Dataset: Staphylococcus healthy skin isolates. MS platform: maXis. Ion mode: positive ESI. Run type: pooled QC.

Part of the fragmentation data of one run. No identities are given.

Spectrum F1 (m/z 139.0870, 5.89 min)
- 121.0752,1237
- 139.0857,10000

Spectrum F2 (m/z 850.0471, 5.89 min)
- 151.9964,799
- 210.9166,882
- 220.0574,898
- 231.9033,815
- 253.9818,799
- 266.9094,815
- 286.1219,1348
- 359.9471,1065
- 370.9564,965
- 431.9344,832
- 451.9520,932
- 469.9076,865
- 523.9616,898
- 563.9570,1132
- 563.9876,898
- 583.9608,1930
- 655.9701,1098
- 675.9916,1548
- 807.8720,1115
- 808.0043,10000
- 809.0109,2695
- 850.0446,5542

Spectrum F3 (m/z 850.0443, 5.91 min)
- 133.9697,753
- 227.9267,708
- 246.8928,873
- 299.9276,2153
- 339.9066,1190
- 341.1845,919
- 371.1392,798
- 393.9650,677
- 451.9277,677
- 471.9634,753
- 523.9093,964
- 543.9575,693
- 655.9922,949
- 675.8184,964
- 675.9249,723
- 675.9672,1852
- 678.9262,828
- 696.9859,663
- 807.8685,903
- 807.9933,10000
- 808.9587,979
- 809.0170,1024

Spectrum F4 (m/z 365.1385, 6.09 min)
- 243.0931,1066
- 285.1118,614
- 304.1078,646
- 307.0901,1277
- 317.0523,743
- 343.0381,953
- 344.1006,614
- 359.7982,807
- 365.1414,10000

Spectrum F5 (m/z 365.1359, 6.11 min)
- 151.1451,1077
- 164.9309,605
- 235.1363,487
- 246.0810,679
- 248.1083,501
- 263.1653,590
- 307.0830,811
- 308.0750,546
- 321.0925,443
- 339.1168,546
- 363.1506,457
- 365.1376,10000

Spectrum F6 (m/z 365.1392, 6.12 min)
- 229.1420,709
- 306.0995,510
- 317.1102,298
- 321.0882,883
- 352.3159,522
- 365.1407,10000

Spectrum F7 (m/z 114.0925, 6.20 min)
- 113.9644,8813
- 114.0765,5439
- 114.0924,10000

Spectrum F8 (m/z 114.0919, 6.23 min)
- 113.9561,1759
- 114.0176,448
- 114.0910,10000

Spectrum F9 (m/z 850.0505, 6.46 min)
- 154.0175,800
- 164.9601,928
- 271.1487,896
- 301.1130,1600
- 308.7514,848
- 383.2053,880
- 391.8979,992
- 411.9421,1440
- 456.9519,896
- 523.9440,848
- 524.4689,816
- 552.5211,1232
- 579.2866,864
- 607.8440,800
- 675.8711,784
- 675.9844,1936
- 774.7072,816
- 807.6957,944
- 807.9295,1984
- 808.0004,10000
- 808.9985,2303
- 810.0007,1344

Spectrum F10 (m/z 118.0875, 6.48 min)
- 96.4597,1088
- 118.0841,10000

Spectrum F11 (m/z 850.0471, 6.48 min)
- 175.0445,777
- 177.0118,1115
- 227.9311,1132
- 236.9716,861
- 243.9350,811
- 246.9179,912
- 248.9145,878
- 269.9345,980
- 282.9200,895
- 284.0103,1014
- 299.9169,1554
- 460.9851,726
- 543.9565,811
- 563.9714,1740
- 655.9749,1571
- 675.7195,929
- 675.9741,895
- 695.9838,1014
- 808.0010,10000
- 809.0008,2922
- 809.9711,743
- 850.0524,4460

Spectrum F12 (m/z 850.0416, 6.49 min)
- 167.9401,544
- 299.9303,1046
- 314.2894,608
- 429.9409,683
- 431.9596,565
- 460.9665,512
- 471.8778,555
- 485.8471,598
- 501.0182,737
- 543.9598,619
- 563.9717,875
- 583.9634,534
- 644.0172,565
- 655.9611,576
- 675.9838,1174
- 696.0093,694
- 808.0071,10000
- 808.9079,630
- 808.9676,1451
- 809.0187,726
- 825.0461,619
- 850.0493,4397

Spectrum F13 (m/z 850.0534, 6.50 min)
- 175.9924,1094
- 228.9134,1266
- 233.9865,1523
- 243.9443,1202
- 250.9183,1159
- 270.9200,1052
- 301.1154,1331
- 331.2464,1094
- 359.9762,1846
- 391.9256,1030
- 409.1599,1416
- 433.9828,1288
- 440.0114,1309
- 469.9639,1052
- 563.9712,1545
- 675.9663,1609
- 807.9925,10000
- 808.2338,1073
- 808.9388,1395
- 809.0163,4441
- 809.8450,1459
- 850.0493,8262

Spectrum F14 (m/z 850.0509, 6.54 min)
- 228.1014,734
- 228.9132,778
- 246.1072,720
- 246.9198,661
- 247.0166,734
- 298.9695,793
- 321.9236,690
- 419.7605,661
- 431.9315,793
- 440.9727,676
- 539.3028,851
- 543.9670,822
- 635.9698,734
- 670.2776,822
- 671.4328,822
- 675.9833,866
- 682.0379,720
- 701.9423,661
- 717.0413,734
- 807.9507,2952
- 807.9985,10000
- 808.9601,1586

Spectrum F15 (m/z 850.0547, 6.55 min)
- 228.8953,895
- 233.0961,787
- 299.9320,1080
- 314.1939,895
- 319.9360,1744
- 385.9434,725
- 398.2284,1111
- 432.2482,849
- 440.2451,771
- 454.8455,1034
- 469.9611,741
- 523.9434,818
- 563.9352,756
- 564.9593,1559
- 654.3796,771
- 675.9419,725
- 807.7325,864
- 807.8804,2098
- 807.9351,2330
- 808.0009,10000
- 809.0060,1852
- 850.0573,2964

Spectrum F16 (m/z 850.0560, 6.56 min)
- 175.1717,948
- 186.0078,966
- 215.1548,793
- 249.1132,1190
- 259.1402,724
- 299.9456,1035
- 300.2623,742
- 328.9475,811
- 335.9432,759
- 475.0838,811
- 500.9845,1086
- 510.4625,828
- 543.9265,1155
- 563.9322,845
- 563.9769,914
- 655.9888,1241
- 808.0087,10000
- 808.8071,828
- 808.9973,2345
- 809.9059,862
- 811.0031,811
- 850.0547,3484

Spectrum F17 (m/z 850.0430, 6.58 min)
- 201.1155,914
- 221.1507,1138
- 227.1628,933
- 243.9611,858
- 267.0816,1063
- 359.9420,970
- 420.9441,877
- 431.9505,877
- 434.9622,1176
- 449.9516,952
- 471.9005,1045
- 543.9567,1362
- 552.4975,933
- 675.9919,1754
- 677.9656,1119
- 694.9858,1157
- 807.8340,1082
- 807.9190,2668
- 808.0088,10000
- 809.0156,2277
- 810.7060,895
- 850.0504,5991

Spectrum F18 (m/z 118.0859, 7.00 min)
- 118.0525,1389
- 118.0719,2612
- 118.0873,10000
- 118.1136,926

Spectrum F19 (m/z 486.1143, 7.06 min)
- 80.9462,1374
- 175.1339,1585
- 199.1352,1303
- 224.0755,1092
- 225.1475,1690
- 235.0706,1443
- 271.1543,1408
- 428.1216,1585
- 442.3372,1408
- 486.1079,10000

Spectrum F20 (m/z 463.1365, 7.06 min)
- 167.0595,1455
- 168.0570,1455
- 189.0054,1572
- 207.0269,1808
- 223.0642,10000
- 224.0677,3193
- 224.9833,1432
- 225.0408,4131
- 227.0128,1197
- 265.0237,1151
- 268.0101,1549
- 281.0605,1597
- 297.0844,3591
- 298.0862,1831
- 299.0653,7183
- 300.0589,2277
- 303.0682,1174
- 323.0651,1478
- 338.1119,1244
- 355.0691,2418
- 371.0965,3499
- 373.1104,1197

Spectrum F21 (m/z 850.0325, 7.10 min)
- 174.8475,857
- 228.9106,1591
- 243.9400,1136
- 245.9468,717
- 246.9064,944
- 337.9390,734
- 359.9522,1224
- 389.9392,1311
- 391.9296,1451
- 451.9370,1224
- 471.9588,1451
- 479.9225,944
- 498.9949,734
- 523.9481,944
- 551.5159,752
- 635.9729,1224
- 675.9846,2395
- 808.0106,10000
- 808.9814,3811
- 846.5664,874
- 847.3002,909
- 850.0302,4214

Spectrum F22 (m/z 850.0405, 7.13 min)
- 194.0021,726
- 236.9767,798
- 252.9607,1306
- 258.9786,908
- 267.9381,1143
- 267.9920,781
- 299.9235,908
- 302.0762,744
- 319.9215,744
- 328.9708,1760
- 451.9679,835
- 543.9588,1071
- 545.9384,762
- 655.9671,944
- 656.9876,835
- 675.9676,1361
- 677.0139,908
- 690.2480,998
- 807.8231,726
- 807.8687,1234
- 807.9990,10000
- 808.9886,2522

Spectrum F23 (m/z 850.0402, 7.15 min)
- 233.1260,891
- 234.9646,828
- 237.9496,750
- 245.9276,765
- 247.9312,953
- 259.8915,1031
- 299.9011,922
- 317.9477,765
- 320.8890,875
- 329.9803,734
- 339.9506,1016
- 374.1826,781
- 412.0139,719
- 551.5045,891
- 627.9554,797
- 656.9808,750
- 675.9925,1735
- 682.9285,906
- 808.0001,10000
- 808.9118,765
- 809.0077,1531
- 809.9899,984

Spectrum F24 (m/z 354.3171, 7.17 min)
- 129.0746,2230
- 212.1991,1384
- 251.2614,1923
- 313.2754,1885
- 313.3038,2847
- 331.3024,10000
- 332.3126,6729
- 338.3169,2808
- 338.3436,1885
- 349.3165,2578
- 354.3159,7500

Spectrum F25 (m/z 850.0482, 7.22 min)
- 175.9714,973
- 250.1489,772
- 284.9609,721
- 297.1750,1292
- 319.9332,1241
- 342.9325,1460
- 346.9846,705
- 389.9700,688
- 460.9976,806
- 464.8575,654
- 523.9540,856
- 543.9606,806
- 551.9814,789
- 563.9595,1309
- 675.9440,1024
- 675.9831,1276
- 712.1675,638
- 784.4203,688
- 807.7943,1057
- 808.0034,10000
- 808.0673,889
- 808.9928,1694

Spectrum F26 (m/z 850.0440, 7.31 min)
- 237.9718,1125
- 242.9865,1039
- 248.9157,1212
- 328.9574,1147
- 338.8847,887
- 348.9790,1234
- 353.2562,887
- 513.0950,909
- 523.4714,1039
- 523.9631,1169
- 543.9630,1061
- 563.9593,1039
- 675.9658,887
- 773.0838,1039
- 807.8193,974
- 807.9129,1299
- 807.9962,10000
- 808.8835,952
- 808.9763,4026
- 809.0125,1904
- 812.7917,952
- 828.1106,1299

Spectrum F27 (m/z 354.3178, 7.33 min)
- 107.9671,1562
- 113.0695,886
- 113.0844,1537
- 142.9501,1719
- 147.0788,1510
- 160.9280,1641
- 230.1339,1406
- 255.0897,547
- 276.2092,1016
- 308.0723,1120
- 309.3190,1302
- 313.3022,755
- 331.2950,10000
- 332.1360,1172
- 332.2639,1302
- 332.3057,1042
- 349.3209,2213
- 354.3148,5312

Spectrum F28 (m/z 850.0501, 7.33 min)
- 267.9249,992
- 295.1519,1770
- 299.9157,1153
- 320.9036,1287
- 339.9502,1984
- 388.9917,1234
- 421.9673,1180
- 429.9376,1367
- 431.9549,992
- 436.9358,1340
- 460.9673,1313
- 473.3211,1046
- 562.0000,1046
- 563.9818,1180
- 652.4377,1046
- 655.9998,1448
- 675.9622,2145
- 676.9834,2815
- 807.7238,1930
- 808.0063,10000
- 808.9921,4424
- 850.0499,7026

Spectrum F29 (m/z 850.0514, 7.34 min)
- 201.1195,897
- 227.9262,1906
- 245.9505,1547
- 287.9987,1054
- 294.0094,1188
- 319.9351,897
- 324.9276,1525
- 411.8997,1009
- 439.9618,964
- 472.9517,1144
- 562.9849,1099
- 579.5313,919
- 655.9478,1345
- 675.6934,1166
- 675.9408,1121
- 675.9966,1054
- 804.5138,942
- 807.8870,1031
- 807.9879,10000
- 808.9329,1076
- 808.9996,4395
- 850.0399,5630

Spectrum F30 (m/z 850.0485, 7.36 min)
- 194.9459,1206
- 227.9040,1343
- 254.9523,1401
- 299.9247,1284
- 301.1164,1343
- 342.9399,817
- 359.9141,739
- 431.9341,1070
- 544.8076,720
- 546.1297,856
- 552.5229,701
- 563.9502,1031
- 576.1074,701
- 584.9385,1089
- 635.9794,817
- 655.9418,1750
- 655.9803,914
- 675.9607,2198
- 807.7692,1070
- 807.9194,1985
- 807.9977,10000
- 809.0048,2490

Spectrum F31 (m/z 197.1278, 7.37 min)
- 169.1361,1223
- 197.1283,10000

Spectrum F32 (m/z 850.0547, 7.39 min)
- 164.9536,1077
- 175.9818,1428
- 228.9185,960
- 245.9331,937
- 246.9130,1311
- 249.9047,1241
- 253.0600,1499
- 267.0123,1545
- 299.9288,1007
- 319.9279,1663
- 451.9552,960
- 471.9504,1359
- 484.9405,1733
- 543.9769,2717
- 579.5305,1499
- 634.0569,984
- 675.9240,2108
- 807.8565,1569
- 808.0024,10000
- 809.0374,1288
- 809.6708,1030
- 850.0493,3982

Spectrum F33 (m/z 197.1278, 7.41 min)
- 80.9347,7099
- 100.0756,4927
- 154.0659,3767
- 169.1328,10000

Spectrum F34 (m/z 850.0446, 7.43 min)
- 227.9292,1619
- 230.1050,1018
- 251.1344,1201
- 319.9499,914
- 362.9070,992
- 430.6992,809
- 433.9393,1488
- 442.6538,940
- 443.2622,1462
- 543.8899,1227
- 563.8988,966
- 580.5275,809
- 656.9752,1254
- 675.9783,3838
- 695.9573,1357
- 807.8843,1802
- 807.9191,2219
- 807.9833,10000
- 808.9977,4282
- 809.0435,2272
- 843.2911,862
- 850.0506,4204

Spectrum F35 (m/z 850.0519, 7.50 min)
- 176.9927,1152
- 198.9729,1433
- 226.9334,1277
- 254.9782,1652
- 296.9581,1277
- 299.9235,2399
- 338.9476,1121
- 339.9443,1246
- 431.9436,1277
- 490.8495,1401
- 515.9805,1495
- 544.9929,1339
- 551.5129,1215
- 552.0109,1090
- 583.9698,1246
- 616.4664,1401
- 675.9875,3364
- 695.9175,1433
- 695.9534,1433
- 807.9918,10000
- 808.9982,2803
- 850.0454,7446

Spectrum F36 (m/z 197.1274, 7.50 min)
- 124.1181,1091
- 131.8621,970
- 141.1438,1111
- 169.1305,1495
- 197.1250,10000

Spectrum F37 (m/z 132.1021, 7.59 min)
- 86.0960,6680
- 99.5067,2069
- 132.1041,10000

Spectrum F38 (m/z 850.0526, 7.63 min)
- 206.0034,928
- 254.9560,1125
- 299.9048,875
- 321.9307,643
- 328.9400,911
- 366.9562,1232
- 409.9502,607
- 412.9506,1036
- 431.9481,857
- 450.0346,750
- 525.4730,1143
- 551.5104,857
- 579.5081,839
- 629.8701,947
- 655.9564,1053
- 675.9112,857
- 675.9817,1447
- 695.9966,857
- 753.4487,661
- 808.0071,10000
- 808.8477,1232
- 808.9960,2446

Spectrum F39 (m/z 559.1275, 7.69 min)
- 208.9947,1400
- 218.0597,1650
- 223.0675,2275
- 226.0601,1025
- 280.9543,1075
- 287.9954,1050
- 288.0124,1250
- 297.0851,2275
- 298.0293,1375
- 300.0546,2000
- 301.0628,1200
- 353.2759,1000
- 358.0685,1175
- 359.7225,1150
- 361.0561,1274
- 371.0880,2426
- 372.0906,2050
- 373.0943,1875
- 374.1002,1250
- 375.0775,1000
- 447.0651,1000
- 559.1238,10000

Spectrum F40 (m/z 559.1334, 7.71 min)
- 223.1250,1272
- 224.0646,1746
- 251.9936,1036
- 282.0385,1420
- 286.0100,1804
- 286.9994,917
- 299.0500,1686
- 301.0618,1006
- 302.0560,1775
- 308.2949,1450
- 312.7769,1036
- 349.9017,1183
- 372.9606,1065
- 373.1147,1124
- 374.0976,1154
- 555.0391,651
- 559.1373,10000

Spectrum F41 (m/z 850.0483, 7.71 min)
- 172.9947,2183
- 175.9819,1079
- 227.9252,1175
- 233.9212,1247
- 234.9479,1007
- 236.9582,1031
- 245.9372,1199
- 277.9220,1007
- 359.9398,1247
- 431.9058,1007
- 458.9457,1007
- 543.9086,1415
- 563.9796,1103
- 583.9666,1343
- 675.9826,3765
- 679.4590,1055
- 695.9367,1151
- 807.9923,10000
- 808.9948,1295
- 809.0492,1007
- 847.9566,1151
- 850.0554,3044

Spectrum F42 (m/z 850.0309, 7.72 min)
- 155.9753,977
- 216.9801,756
- 246.9299,756
- 248.8922,756
- 279.1632,724
- 297.9238,1071
- 313.2598,771
- 317.8982,724
- 340.9099,709
- 431.9444,740
- 451.9509,1276
- 471.9415,1055
- 543.9608,1118
- 583.9738,1071
- 628.8380,771
- 635.9758,709
- 675.9637,1812
- 676.9936,756
- 807.9096,1385
- 808.0016,10000
- 808.9940,1969
- 810.0469,1008

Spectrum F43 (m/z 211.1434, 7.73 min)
- 114.0958,627
- 183.1605,586
- 195.0823,545
- 207.9818,354
- 211.1469,10000

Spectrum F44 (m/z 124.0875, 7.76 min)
- 123.0593,1339
- 123.0978,789
- 123.1139,1555
- 124.0889,10000

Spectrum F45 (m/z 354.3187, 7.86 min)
- 205.1921,2468
- 253.2647,1489
- 295.2894,553
- 313.2860,2213
- 314.3086,2213
- 331.2954,4724
- 332.1533,681
- 332.3065,10000
- 333.1250,1191
- 333.2969,1447
- 354.3202,7832

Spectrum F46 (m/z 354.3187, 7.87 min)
- 95.0157,3801
- 111.1084,1437
- 113.0281,1467
- 117.0733,1348
- 142.9495,1348
- 176.0569,1348
- 218.0805,988
- 283.0462,1257
- 313.2953,1497
- 331.2304,2065
- 331.3066,10000
- 331.7398,1377
- 332.3052,3652
- 333.2906,1616
- 350.2959,778
- 354.3135,5537

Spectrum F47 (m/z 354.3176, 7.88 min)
- 77.0008,1365
- 89.0236,1333
- 113.0515,920
- 117.0757,3650
- 127.0891,1587
- 151.1066,1206
- 161.1039,1365
- 181.0880,1809
- 226.2693,1333
- 254.8296,1365
- 257.2304,1396
- 289.2589,667
- 297.2391,1016
- 314.2784,920
- 330.7755,667
- 331.2705,2571
- 331.3078,10000
- 331.6562,540
- 331.9290,793
- 332.2980,1428
- 333.2486,1333
- 354.3229,5557

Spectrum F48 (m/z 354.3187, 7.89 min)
- 111.0670,1799
- 117.0734,1210
- 127.0971,1180
- 131.0897,1593
- 147.0788,1091
- 149.0762,708
- 208.0778,1003
- 239.2011,1593
- 294.9725,1151
- 313.2606,1062
- 313.2925,1770
- 330.8213,1062
- 331.3038,6196
- 332.3076,4131
- 332.9839,324
- 333.3011,1180
- 349.3207,1180
- 350.2133,1210
- 354.3210,10000

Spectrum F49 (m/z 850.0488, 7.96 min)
- 184.8936,831
- 185.8829,739
- 232.9247,877
- 236.9427,677
- 250.9236,585
- 268.9217,600
- 299.9300,707
- 320.9288,707
- 357.9408,723
- 368.9754,769
- 442.7073,692
- 452.9293,723
- 480.9909,785
- 523.4777,1077
- 543.9639,892
- 655.9556,630
- 675.9723,1631
- 807.7796,939
- 807.9153,1892
- 808.0051,10000
- 808.9982,2615
- 850.0518,5752

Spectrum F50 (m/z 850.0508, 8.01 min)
- 173.9781,934
- 215.9663,1012
- 228.9152,1382
- 256.9605,1401
- 268.8716,1323
- 299.9371,1323
- 320.9170,992
- 337.9504,973
- 348.8954,1401
- 351.8462,973
- 515.8907,1089
- 524.9593,1050
- 593.9329,973
- 620.1057,1226
- 675.9725,1187
- 676.0068,914
- 693.9865,837
- 730.9922,817
- 807.9132,1187
- 808.0019,10000
- 808.9800,2393
- 850.0411,3735

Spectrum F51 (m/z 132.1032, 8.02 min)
- 86.0961,3845
- 121.9617,920
- 132.1043,10000

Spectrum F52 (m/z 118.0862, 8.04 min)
- 117.9375,1794
- 118.0850,10000
- 118.1151,534

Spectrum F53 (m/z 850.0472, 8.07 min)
- 175.9974,1273
- 227.9308,2052
- 359.9512,1061
- 399.9775,1014
- 416.9582,1580
- 424.1707,1155
- 429.9532,967
- 432.9343,967
- 523.9205,1085
- 564.9620,1085
- 579.5302,991
- 586.8365,1038
- 675.9844,2571
- 695.9903,1792
- 755.4749,967
- 765.9265,1155
- 807.9822,8540
- 808.0138,10000
- 808.8762,1273
- 808.9919,2524
- 809.0272,2146
- 850.0576,4175

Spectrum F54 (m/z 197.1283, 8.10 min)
- 91.0528,333
- 98.0609,298
- 141.1332,945
- 149.1068,1121
- 169.1147,578
- 169.1441,1138
- 178.9879,630
- 190.9947,928
- 197.1310,10000

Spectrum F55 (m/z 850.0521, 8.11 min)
- 175.9836,927
- 198.9671,784
- 227.9216,1248
- 242.9217,820
- 299.9166,1034
- 299.9410,1158
- 303.0209,820
- 317.9312,891
- 359.0901,927
- 390.9730,802
- 451.9219,1266
- 456.8889,873
- 471.9484,1158
- 502.9023,998
- 537.4843,1622
- 543.9635,856
- 675.9914,1871
- 728.3365,802
- 807.7828,856
- 807.8831,1372
- 808.0014,10000
- 809.0117,2389

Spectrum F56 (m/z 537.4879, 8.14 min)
- 83.0861,2329
- 96.0873,1968
- 97.1036,3535
- 123.1148,3093
- 155.1355,1486
- 191.0336,2169
- 239.2365,3455
- 242.8477,1326
- 282.2744,1647
- 283.2909,1285
- 295.1503,2410
- 325.8389,442
- 382.2385,1687
- 400.7354,1285
- 455.0703,1486
- 537.4930,10000

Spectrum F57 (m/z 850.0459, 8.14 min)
- 193.9583,742
- 239.9994,812
- 241.0629,645
- 246.9173,756
- 248.9195,1653
- 272.9095,630
- 292.9254,686
- 299.9349,784
- 398.2032,812
- 501.9830,826
- 543.9513,812
- 551.4621,897
- 559.4727,616
- 563.9819,784
- 583.9496,616
- 628.9855,645
- 635.9710,1107
- 675.9532,1107
- 807.8596,728
- 808.0079,10000
- 808.9883,869
- 837.3262,672

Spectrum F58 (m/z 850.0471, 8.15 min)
- 248.9283,1338
- 286.1280,832
- 384.8942,904
- 461.9848,1049
- 475.1893,1049
- 523.4394,1103
- 524.4864,814
- 524.7747,868
- 543.9724,886
- 551.4248,922
- 583.9578,814
- 637.8334,832
- 655.9761,1230
- 656.7628,868
- 675.9720,2296
- 805.3687,904
- 808.0035,10000
- 808.3485,1140
- 808.9994,2080
- 809.9395,941
- 810.0230,1393
- 850.0521,4395

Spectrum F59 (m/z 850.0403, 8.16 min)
- 175.9900,1353
- 240.9315,1268
- 248.9020,1078
- 254.9750,1057
- 299.9215,1438
- 328.9731,1205
- 358.9033,1078
- 411.9420,952
- 442.0009,1121
- 465.7027,909
- 564.9667,1248
- 675.9584,2769
- 693.9933,1163
- 695.9885,1289
- 721.3968,1163
- 792.2405,972
- 806.3998,1121
- 807.8649,1881
- 808.0063,10000
- 808.9064,930
- 809.0068,1776
- 850.0507,4377

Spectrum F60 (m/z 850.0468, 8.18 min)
- 188.8965,1000
- 245.8941,1087
- 247.9290,761
- 288.0057,1087
- 312.9529,1370
- 319.9316,1652
- 320.9196,891
- 337.9507,978
- 339.9515,1456
- 346.9879,935
- 391.9373,782
- 500.9991,1478
- 543.9319,1543
- 549.1190,1414
- 563.8830,761
- 563.9913,782
- 675.9649,1826
- 795.5127,848
- 807.7568,1152
- 807.9045,2979
- 807.9717,10000
- 808.9953,1414

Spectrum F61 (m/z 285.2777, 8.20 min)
- 131.1085,6821
- 169.1004,10000
- 173.1543,8788
- 200.1306,6514
- 205.1597,6670
- 215.1935,6514
- 224.0415,2729

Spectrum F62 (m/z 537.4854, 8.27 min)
- 97.0974,1287
- 109.1007,2913
- 198.8569,709
- 211.0459,866
- 221.0773,1392
- 223.0559,1417
- 224.0612,1024
- 239.2418,1732
- 240.1337,1076
- 240.1662,551
- 282.2826,3962
- 283.2820,1207
- 284.8086,1365
- 299.3172,892
- 373.1018,997
- 518.4317,446
- 520.7015,315
- 535.3298,735
- 537.4916,10000

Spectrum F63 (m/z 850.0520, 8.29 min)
- 245.9324,1230
- 266.9315,1566
- 267.9423,1320
- 288.1743,1276
- 289.0370,1052
- 320.9249,984
- 341.8706,1119
- 348.9760,1052
- 359.9570,1700
- 376.8875,1052
- 431.9424,1790
- 451.9567,1006
- 455.9314,1276
- 457.2556,1052
- 528.8941,1454
- 593.5496,1141
- 655.9746,1387
- 675.8533,1006
- 675.9763,2551
- 807.9907,10000
- 809.0081,3848
- 809.9954,1365
